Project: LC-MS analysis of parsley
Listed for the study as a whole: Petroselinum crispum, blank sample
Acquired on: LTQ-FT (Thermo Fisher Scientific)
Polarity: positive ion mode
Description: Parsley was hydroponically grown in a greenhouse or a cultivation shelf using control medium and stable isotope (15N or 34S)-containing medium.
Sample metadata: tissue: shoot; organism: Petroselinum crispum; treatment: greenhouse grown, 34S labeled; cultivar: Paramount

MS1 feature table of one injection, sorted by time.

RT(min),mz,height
13.93,658.2759,3.1e4
13.93,1004.5661,2.7e4
13.96,340.1599,1.0e5
13.96,638.2132,9.0e4
13.96,637.2181,8.8e4
13.96,645.1634,8.3e4
13.96,622.2546,6.1e4
13.96,736.6999,5.1e4
13.96,480.4590,4.5e4
13.96,659.1423,4.2e4
13.96,270.1182,3.2e4
13.99,526.2234,1.1e5
13.99,294.1176,1.0e5
13.99,526.2099,9.6e4
13.99,650.0152,9.1e4
13.99,613.9048,9.0e4
13.99,480.4653,8.4e4
13.99,613.9218,8.3e4
13.99,621.1866,8.2e4
13.99,552.5185,7.7e4
13.99,736.6843,7.4e4
13.99,354.1392,6.4e4
13.99,1105.0073,6.3e4
13.99,356.1183,5.9e4
13.99,480.4527,5.9e4
13.99,484.1031,5.8e4
13.99,567.2486,5.8e4
13.99,380.1654,5.5e4
13.99,284.0973,5.4e4
13.99,552.5303,5.4e4
13.99,409.2872,5.3e4
13.99,442.0256,5.2e4
13.99,368.1549,5.1e4
13.99,577.2336,4.8e4
13.99,502.3029,4.5e4
13.99,914.2892,4.5e4
13.99,315.7361,4.4e4
13.99,358.1704,4.3e4
13.99,954.2657,4.2e4
13.99,358.1491,3.9e4
13.99,177.0388,3.7e4
13.99,356.4742,3.7e4
13.99,442.0183,3.7e4
13.99,409.2770,3.6e4
13.99,312.1649,3.4e4
13.99,475.1651,3.2e4
13.99,789.3155,3.1e4
13.99,814.2550,2.9e4
13.99,1113.2698,2.7e4
13.99,315.7279,2.7e4
13.99,356.4707,2.5e4
13.99,739.2480,2.3e4
13.99,425.0916,2.3e4
14.01,581.6148,1.1e5
14.01,738.2660,1.1e5
14.01,650.0373,1.0e5
14.01,530.1711,9.1e4
14.01,526.2291,9.1e4
14.01,338.1445,8.1e4
14.01,340.1236,7.9e4
14.01,690.6653,7.6e4
14.01,762.2646,7.2e4
14.01,646.1750,6.6e4
14.01,480.4709,6.6e4
14.01,632.1761,5.2e4
14.01,384.1860,4.9e4
14.01,386.1652,4.9e4
14.01,398.2019,4.6e4
14.01,548.2546,4.6e4
14.01,552.5493,4.4e4
14.01,426.1965,4.1e4
14.01,324.1285,4.1e4
14.01,480.4772,4.1e4
14.01,400.2172,3.9e4
14.01,409.2916,3.8e4
14.01,613.9432,3.7e4
14.01,334.8711,3.6e4
14.01,1004.5887,3.5e4
14.01,560.1816,3.4e4
14.01,722.2705,3.0e4
14.01,431.1753,3.0e4
14.01,290.1343,2.9e4
14.01,442.0409,2.8e4
14.01,252.1077,2.7e4
14.01,334.8778,2.6e4
14.01,298.1495,2.5e4
14.01,409.2964,2.5e4
14.01,381.0555,2.4e4
14.01,621.2231,2.3e4
14.04,576.1502,1.1e5
14.04,366.1756,1.1e5
14.04,613.9294,9.6e4
14.04,604.2014,9.2e4
14.04,356.1912,9.1e4
14.04,736.7123,8.1e4
14.04,916.2850,8.1e4
14.04,1381.2837,7.6e4
14.04,552.5380,7.1e4
14.04,930.2651,6.7e4
14.04,339.0919,6.3e4
14.04,300.1651,6.0e4
14.04,442.0300,5.9e4
14.04,574.1547,5.7e4
14.04,789.3289,5.6e4
14.04,850.0438,5.1e4
14.04,572.1667,4.9e4
14.04,578.2021,4.7e4
14.04,738.2024,4.5e4
14.04,546.2027,4.5e4
14.04,662.2133,4.5e4
14.04,242.1233,4.4e4
14.04,920.8772,4.4e4
14.04,356.4782,4.2e4
14.04,381.0607,3.9e4
14.04,502.3083,3.8e4
14.04,377.0479,3.5e4
14.04,526.2439,2.4e4
14.04,480.4816,2.3e4
14.06,650.0471,8.3e4
14.06,460.2020,7.3e4
14.06,314.1443,5.7e4
14.06,286.1495,3.6e4
14.06,305.0265,3.2e4
14.06,446.1504,2.7e4
14.06,229.1543,2.3e4
14.09,581.5877,6.6e4
14.09,652.2019,6.1e4
14.09,356.1548,6.1e4
14.09,360.1493,6.0e4
14.09,526.2011,5.9e4
14.09,335.0735,4.8e4
14.09,284.0974,4.3e4
14.09,348.0702,3.3e4
14.09,650.2065,2.9e4
14.12,650.0565,3.6e4
14.12,307.0786,2.4e4
14.15,183.0862,7.8e4
14.15,581.6299,5.5e4
14.15,526.2370,5.0e4
14.24,183.0859,6.4e4
14.24,552.5191,3.1e4
14.27,237.0604,9.6e4
14.27,242.9900,8.0e4
14.27,322.1130,6.7e4
14.31,222.0607,1.2e5
14.37,650.0574,2.5e4
14.44,581.5856,2.6e4
14.44,650.0077,2.3e4
14.47,585.1056,1.0e5
14.47,447.0166,5.5e4
14.57,526.2292,2.6e4
14.64,581.5996,3.0e4
14.67,237.0602,3.7e4
14.74,581.6074,3.2e4
14.74,526.2166,2.9e4
14.74,650.0292,2.7e4
14.74,613.9179,2.6e4
14.77,666.2443,2.3e4
14.86,494.1698,2.4e4
15.00,702.2652,4.4e4
15.00,723.1946,2.9e4
15.03,526.2300,2.5e4
15.10,650.0475,2.4e4
15.10,526.2364,2.4e4
15.16,526.2417,2.3e4
15.23,210.0605,4.9e4
15.23,210.0599,3.2e4
15.27,573.1058,3.7e4
15.33,230.9900,7.4e4
15.33,183.0862,3.9e4
15.37,552.1764,4.3e4
15.40,589.0690,4.2e4
15.44,210.0608,8.2e4
15.50,438.9801,2.9e4
15.54,210.0601,6.6e4
15.54,230.9900,6.4e4
15.54,423.0167,3.0e4
15.61,581.6371,2.3e4
15.88,230.9901,4.0e4
16.39,183.0860,3.9e4
16.66,183.0861,4.1e4
17.01,183.0865,3.2e4
17.18,183.0862,3.8e4
18.01,183.0862,3.1e4
18.22,183.0862,3.1e4
18.77,183.0859,2.8e4
19.04,183.0860,3.0e4
19.55,183.0859,2.5e4
20.17,183.0859,2.4e4
20.27,183.0861,2.7e4
20.31,522.2022,5.2e4
20.48,480.2068,3.6e4
20.52,316.1599,6.9e4
20.55,284.0973,2.5e4
20.58,581.6272,3.3e4
20.58,613.9403,2.6e4
20.61,607.2075,1.0e5
20.61,648.1709,8.7e4
20.61,572.1666,7.7e4
20.61,619.1658,7.0e4
20.61,617.1702,6.8e4
20.61,624.2338,6.8e4
20.61,606.2170,6.1e4
20.61,348.0702,4.8e4
20.61,388.1434,4.8e4
20.61,638.2132,3.8e4
20.61,526.2338,3.6e4
20.61,650.0502,3.6e4
20.61,263.0873,3.3e4
20.61,621.1866,3.1e4
20.61,552.5446,2.8e4
20.61,480.4758,2.7e4
20.61,690.6769,2.7e4
20.61,332.5616,2.6e4
20.61,450.1802,2.5e4
20.61,736.7201,2.3e4
20.61,386.1476,2.3e4
20.64,613.9342,3.4e4
20.64,254.1234,2.9e4
20.70,183.0859,2.3e4
20.80,222.0607,4.9e4
20.86,386.1076,1.1e5
20.86,222.0607,6.2e4
20.86,210.0602,3.4e4
20.90,183.0860,2.4e4
20.93,437.9722,5.2e4
20.97,210.0606,6.2e4
21.00,374.1077,4.2e4
21.00,581.6083,2.6e4
21.00,526.2182,2.5e4
21.14,314.1442,6.1e4
21.14,478.1911,4.8e4
21.48,183.0858,2.4e4
21.62,332.1336,8.2e4
21.82,256.1389,2.6e4
22.71,226.1284,4.5e4
22.90,226.1284,3.5e4
22.97,307.0786,3.6e4
24.29,581.6394,2.8e4
24.29,526.2503,2.7e4
24.32,384.2222,3.9e4
24.39,384.2222,4.9e4
24.39,581.6570,3.4e4
24.39,526.2633,3.3e4
24.39,650.0866,2.9e4
24.39,613.9720,2.6e4
24.39,368.1545,2.6e4
24.42,581.6468,2.9e4
24.42,650.0759,2.5e4
24.42,526.2556,2.5e4
24.42,613.9614,2.4e4
24.46,398.2016,2.3e4
24.46,526.2349,2.3e4
24.49,382.2067,9.5e4
24.75,182.0805,2.6e4
24.86,546.2539,3.1e4
24.89,182.0810,8.5e4
24.89,182.0805,7.8e4
24.89,256.1389,3.6e4
24.89,581.6230,2.6e4
24.93,351.1048,4.0e4
24.93,284.1701,2.5e4
25.07,358.2067,6.0e4
25.10,297.1541,2.3e4
25.23,307.1861,2.6e4
25.27,444.2433,5.4e4
25.37,704.2231,2.8e4
25.61,540.1223,1.0e5
25.65,649.2177,6.0e4
25.65,666.2444,4.5e4
25.65,538.1265,3.1e4
25.72,270.1545,3.2e4
25.75,358.2068,6.2e4
25.86,358.1703,7.4e4
25.93,680.2232,8.1e4
25.93,663.1972,4.1e4
26.07,394.1704,7.8e4
26.32,400.1460,2.4e4
26.39,383.1446,3.4e4
26.45,424.1068,2.7e4
26.49,358.2067,1.1e5
26.49,351.1048,8.3e4
26.49,313.1490,2.6e4
26.52,330.1756,9.6e4
26.52,335.1309,2.7e4
26.56,268.1389,2.6e4
26.73,408.1496,3.4e4
26.84,282.1545,5.0e4
26.98,538.1267,4.9e4
27.01,314.1443,6.7e4
27.01,298.1494,2.6e4
27.40,282.1545,3.8e4
27.60,241.0541,4.0e4
27.63,352.1599,3.0e4
27.67,352.0859,7.7e4
27.70,350.0902,4.5e4
27.70,284.1702,2.8e4
27.70,239.0583,2.8e4
27.70,581.6184,2.4e4
27.77,414.1966,7.0e4
27.81,382.2068,1.1e5
27.87,334.1493,2.8e4
27.90,321.0944,5.9e4
27.94,448.2174,3.4e4
27.94,603.2255,2.5e4
27.97,352.0859,6.7e4
28.08,427.1263,4.8e4
28.11,282.1546,4.5e4
28.11,445.1368,3.1e4
28.11,241.0542,2.7e4
28.18,395.1304,3.9e4
28.18,267.1437,3.1e4
28.18,284.1702,2.7e4
28.42,363.1646,4.3e4
28.42,380.1912,2.8e4
28.46,394.1705,4.4e4
28.46,414.1966,2.7e4
28.66,614.2437,4.1e4
28.73,395.1310,1.1e5
28.73,357.1752,3.4e4
28.76,432.2072,5.8e4
28.76,379.1571,4.9e4
28.86,512.2333,3.6e4
28.89,354.2119,2.4e4
28.93,526.2128,2.4e4
29.00,416.2123,2.8e4
29.03,372.1861,9.1e4
29.03,520.2385,2.3e4
29.07,399.1857,4.8e4
29.14,320.1337,4.8e4
29.14,462.2540,2.3e4
29.17,468.1860,2.5e4
29.24,364.1962,3.7e4
29.27,512.2484,3.2e4
29.31,601.2099,5.6e4
29.31,457.1911,4.4e4
29.31,580.2804,3.4e4
29.38,166.0858,2.6e4
29.41,428.1758,3.0e4
29.48,334.1493,6.6e4
29.51,342.2119,2.4e4
29.51,581.5899,2.3e4
29.62,530.2590,6.4e4
29.65,526.2274,5.8e4
29.65,576.2281,4.2e4
29.65,622.2698,2.8e4
29.69,166.0856,7.9e4
29.69,528.2434,6.8e4
29.69,581.6239,2.6e4
29.69,650.0480,2.4e4
29.72,166.0862,5.8e4
29.72,594.2749,4.3e4
29.72,460.1809,3.9e4
29.72,616.2592,2.6e4
29.72,526.2152,2.3e4
29.76,662.3011,3.9e4
29.76,547.2495,3.7e4
29.76,581.6149,3.2e4
29.76,774.1695,3.0e4
29.76,650.0377,2.6e4
29.76,490.2277,2.5e4
29.76,613.9255,2.4e4
29.80,382.1704,6.8e4
29.83,334.1493,1.1e5
29.94,378.1755,3.0e4
29.94,446.2228,2.4e4
29.97,314.1807,8.1e4
29.97,342.2119,3.9e4
30.07,372.1861,4.8e4
30.07,325.1311,3.0e4
30.07,286.1314,2.5e4
30.18,335.1334,2.4e4
30.21,370.1705,8.0e4
30.21,328.1598,3.0e4
30.25,372.2223,2.4e4
30.25,254.1597,2.3e4
30.42,532.2233,6.4e4
30.42,446.2230,2.5e4
30.45,581.6266,2.5e4
30.45,650.0520,2.3e4
30.48,746.3802,5.1e4
30.48,650.0418,2.3e4
30.52,401.1471,3.7e4
30.55,418.1739,5.2e4
30.59,365.1206,3.9e4
30.62,220.1178,3.3e4
30.65,327.1648,5.5e4
30.68,423.1835,7.6e4
30.68,401.2015,7.3e4
30.68,220.1169,2.8e4
30.68,581.6384,2.5e4
30.72,497.2226,8.3e4
30.72,514.2490,5.9e4
30.72,482.2231,5.5e4
30.75,479.2121,3.1e4
30.75,624.3072,3.1e4
30.75,328.1600,2.3e4
30.82,450.1604,7.6e4
30.82,882.2868,5.4e4
30.82,347.1698,4.1e4
